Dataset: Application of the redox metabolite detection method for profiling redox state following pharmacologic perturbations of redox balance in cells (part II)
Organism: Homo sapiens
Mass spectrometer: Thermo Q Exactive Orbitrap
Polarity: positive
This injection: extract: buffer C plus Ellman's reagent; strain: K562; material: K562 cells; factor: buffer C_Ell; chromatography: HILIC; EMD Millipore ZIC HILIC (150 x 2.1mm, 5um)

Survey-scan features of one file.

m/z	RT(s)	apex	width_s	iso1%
320.134	331	1.8e5	21	-
399.250	331	1.0e5	21	-
383.399	331	9.2e4	15	-
325.143	331	9.2e4	17	-
164.070	331	8.0e4	13	-
191.111	331	6.4e4	11	-
256.175	331	5.3e4	9	-
76.076	334	4.3e5	13	-
155.081	334	2.2e5	17	-
159.149	334	8.2e4	21	-
90.091	334	5.6e4	15	-
284.196	336	7.4e5	53	18
339.263	336	7.2e5	21	16
202.119	336	6.0e5	21	-
266.088	336	5.6e5	17	-
216.098	336	1.6e5	17	-
100.112	336	1.6e5	30	-
358.233	336	1.1e5	24	-
560.470	336	1.0e5	15	-
222.087	336	6.1e4	17	-
130.086	338	7.8e5	6	-
205.120	338	3.9e5	13	-
428.275	338	1.6e5	62	-
177.113	338	1.1e5	19	-
198.128	338	1.1e5	51	-
142.086	338	1.0e5	53	-
436.341	338	9.6e4	19	-
251.185	338	9.1e4	51	-
464.373	338	9.1e4	13	-
532.438	338	9.0e4	9	-
300.201	338	8.9e4	26	-
291.126	338	6.6e4	11	-
123.040	338	6.1e4	9	-
116.070	340	8.5e5	15	-
145.049	340	8.2e5	17	-
284.098	340	5.9e5	26	-
228.097	340	4.5e5	39	-
300.120	340	3.5e5	17	-
279.158	340	2.0e5	146	-
710.198	340	1.3e5	34	-
294.054	340	1.0e5	43	-
131.053	340	9.8e4	15	-
400.243	340	8.9e4	17	-
98.984	340	8.7e4	15	-
152.057	340	8.1e4	9	-
344.227	340	7.4e4	13	-
253.129	340	7.2e4	19	-
746.568	340	7.1e4	9	-
383.217	340	6.8e4	17	-
228.123	340	6.6e4	9	-
447.347	340	6.0e4	11	-
89.060	340	5.2e4	9	-
169.133	340	5.2e4	13	-
76.356	340	5.1e4	13	-
408.971	342	3.1e5	34	-
84.044	342	2.6e5	19	-
350.182	342	1.7e5	11	-
782.565	342	1.5e5	37	-
150.112	342	7.6e4	19	-
289.248	342	5.8e4	11	-
76.356	342	4.9e4	11	-
112.050	344	1.1e6	15	-
194.084	344	6.5e5	39	-
195.123	344	4.0e5	218	-
160.097	344	3.4e5	15	-
177.127	344	2.1e5	231	-
177.058	344	1.8e5	21	-
517.420	344	1.5e5	15	-
203.081	344	1.3e5	34	-
168.090	344	1.1e5	11	-
242.158	344	9.0e4	9	-
370.233	346	9.8e5	19	-
92.110	346	7.1e5	15	-
132.108	346	6.9e5	19	-
425.300	346	4.3e5	19	-
87.093	346	2.3e5	19	-
184.058	346	2.0e5	15	-
252.101	346	2.0e5	15	-
554.335	346	2.0e5	15	-
189.087	346	1.7e5	28	-
106.086	346	1.4e5	13	-
138.116	346	1.4e5	11	-
89.107	346	1.3e5	26	-
84.081	346	1.2e5	13	-
514.312	346	1.2e5	9	-
718.572	346	1.2e5	60	-
172.060	346	1.2e5	28	-
84.509	346	8.0e4	17	-
440.942	349	9.6e5	34	-
133.099	349	6.6e5	17	-
176.066	349	4.7e5	15	-
86.099	349	4.5e5	13	-
137.046	349	3.2e5	13	-
321.201	349	2.8e5	11	-
858.895	349	2.7e5	47	-
342.169	349	2.4e5	11	-
193.095	349	2.4e5	39	-
131.162	349	2.1e5	79	-
432.237	349	2.0e5	13	-
115.075	349	2.0e5	13	-
193.155	349	1.8e5	13	-
86.075	349	1.7e5	9	-
219.174	349	1.7e5	62	-
416.260	349	1.4e5	9	-
601.333	349	1.4e5	28	-
537.165	349	1.1e5	28	-
826.922	349	1.1e5	17	-
394.170	349	1.1e5	11	-
132.310	349	1.0e5	11	-
214.099	349	1.0e5	21	-
456.917	349	9.9e4	17	-
677.240	349	9.9e4	9	-
216.066	349	8.8e4	13	-
84.508	349	8.8e4	15	-
808.582	349	8.8e4	9	-
86.099	351	3.4e5	11	-
176.139	351	3.3e5	22	-
288.191	351	3.2e5	19	-
263.076	351	1.9e5	22	-
185.165	351	9.3e4	9	-
132.109	353	3.7e5	6	-
257.147	353	3.3e5	15	-
140.068	353	2.5e5	22	-
269.124	353	2.3e5	43	-
177.113	353	1.7e5	35	-
236.124	353	1.5e5	15	-
226.025	353	1.2e5	15	-
444.331	353	9.3e4	62	-
118.052	355	5.4e5	13	-
312.110	355	1.8e5	34	-
441.946	355	1.4e5	34	-
126.066	355	1.1e5	13	-
97.991	355	1.1e5	13	-
325.143	355	8.4e4	32	-
118.093	357	3.0e5	13	-
258.108	357	1.7e5	19	-
652.030	357	1.7e5	58	-
610.182	357	1.4e5	13	-
576.409	357	1.3e5	74	-
285.199	357	1.3e5	28	-
464.373	357	1.1e5	32	-
175.071	357	1.1e5	9	-
122.096	357	1.0e5	24	-
358.233	357	1.0e5	24	-
257.053	357	9.1e4	9	-
400.243	357	7.1e4	24	-
172.097	357	6.4e4	9	-
174.124	359	9.7e5	15	9
488.357	359	1.1e5	30	-
145.170	359	1.0e5	69	-
482.404	359	8.2e4	11	-
150.051	362	2.6e5	13	-
190.077	362	1.4e5	11	-
294.054	362	1.3e5	72	-
374.062	362	1.1e5	30	-
436.341	362	9.4e4	26	-
172.152	362	9.3e4	72	-
159.149	362	9.2e4	52	-
417.245	362	7.1e4	13	-
744.588	362	6.4e4	22	-
859.897	362	4.9e4	9	-
158.081	364	6.3e5	43	-
90.066	364	3.0e5	15	-
150.064	364	2.7e5	19	-
645.032	364	1.6e5	17	-
178.130	364	1.5e5	11	-
89.107	364	1.3e5	72	-
176.092	364	1.3e5	19	-
206.094	364	1.1e5	11	-
383.399	364	1.1e5	24	-
139.050	364	1.0e5	22	-
372.065	364	1.0e5	24	-
399.249	364	1.0e5	78	-
150.107	364	9.8e4	15	-
155.047	364	8.1e4	9	-
249.060	366	4.5e5	22	-
194.022	366	2.8e5	17	-
337.161	366	2.3e5	13	-
205.107	366	2.1e5	9	-
287.118	366	2.1e5	11	-
170.060	366	1.8e5	17	-
166.107	366	1.5e5	17	-
105.056	366	1.4e5	15	-
198.104	366	1.2e5	19	-
201.123	366	1.1e5	26	-
234.185	366	9.1e4	30	-
74.024	366	8.0e4	13	-
789.616	366	8.0e4	13	-
98.984	366	6.8e4	15	-
228.123	366	5.9e4	15	-
138.048	368	9.8e5	20	-
409.186	368	9.6e5	17	27
146.060	368	8.4e5	19	10
159.092	368	7.9e5	17	-
160.108	368	6.2e5	13	-
144.081	368	4.7e5	17	-
151.058	368	3.6e5	17	-
150.052	368	3.6e5	15	-
118.065	368	3.5e5	22	-
171.028	368	2.9e5	17	-
